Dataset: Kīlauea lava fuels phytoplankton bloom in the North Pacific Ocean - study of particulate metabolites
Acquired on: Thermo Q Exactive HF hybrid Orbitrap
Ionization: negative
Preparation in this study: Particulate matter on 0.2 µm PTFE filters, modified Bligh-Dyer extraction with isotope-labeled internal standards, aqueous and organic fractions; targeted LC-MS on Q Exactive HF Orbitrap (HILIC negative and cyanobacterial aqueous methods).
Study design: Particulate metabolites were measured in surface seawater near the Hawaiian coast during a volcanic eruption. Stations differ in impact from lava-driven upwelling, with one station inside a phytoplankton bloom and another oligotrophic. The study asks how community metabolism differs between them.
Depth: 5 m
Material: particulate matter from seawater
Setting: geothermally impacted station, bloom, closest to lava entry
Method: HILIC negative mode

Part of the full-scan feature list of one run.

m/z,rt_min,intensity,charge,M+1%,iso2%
66.009,21.53,1.1e7,-,-,-
122.035,21.53,1.1e7,-,-,-
91.029,21.53,1.0e7,-,-,-
65.997,21.53,9.7e6,-,-,-
92.024,21.53,9.0e6,-,-,-
90.009,21.53,8.8e6,-,-,-
134.035,21.53,8.2e6,-,-,-
93.008,21.53,7.8e6,-,-,-
107.024,21.53,7.3e6,-,-,-
148.051,21.53,6.9e6,-,-,-
95.024,21.53,6.8e6,-,-,-
145.051,21.53,6.4e6,-,-,-
136.051,21.53,6.3e6,-,-,-
131.035,21.53,6.3e6,-,-,-
82.029,21.53,5.6e6,-,-,-
108.019,21.53,5.5e6,-,-,-
119.024,21.53,4.8e6,-,-,-
132.056,21.53,4.8e6,-,-,-
105.045,21.53,4.6e6,-,-,-
111.019,21.53,4.3e6,-,-,-
125.035,21.53,4.3e6,-,-,-
124.051,21.53,4.2e6,-,-,-
118.040,21.53,4.1e6,-,-,-
120.056,21.53,4.1e6,-,-,-
121.051,21.53,4.1e6,-,-,-
121.040,21.53,3.9e6,-,-,-
163.062,21.53,3.9e6,-,-,-
110.035,21.53,3.8e6,-,-,-
137.035,21.53,3.7e6,-,-,-
130.040,21.53,3.6e6,-,-,-
81.045,21.53,3.6e6,-,-,-
82.040,21.53,3.3e6,-,-,-
86.024,21.53,3.3e6,-,-,-
133.040,21.53,3.0e6,-,-,-
150.066,21.53,3.0e6,-,-,-
157.051,21.53,2.9e6,-,-,-
164.046,21.53,2.8e6,-,-,-
123.055,21.53,2.8e6,-,-,-
150.030,21.53,2.7e6,-,-,-
117.020,21.53,2.6e6,-,-,-
113.035,21.53,2.5e6,-,-,-
149.046,21.53,2.5e6,-,-,-
139.050,21.53,2.2e6,-,-,-
162.067,21.53,2.2e6,-,-,-
159.067,21.53,2.1e6,-,-,-
189.078,21.53,2.0e6,-,-,-
147.067,21.53,2.0e6,-,-,-
94.029,21.53,1.9e6,-,-,-
171.067,21.53,1.7e6,-,-,-
98.035,21.53,1.6e6,-,-,-
179.057,21.53,1.5e6,-,-,-
84.019,21.53,9.5e5,-,-,-
121.027,21.53,8.7e5,-,-,-
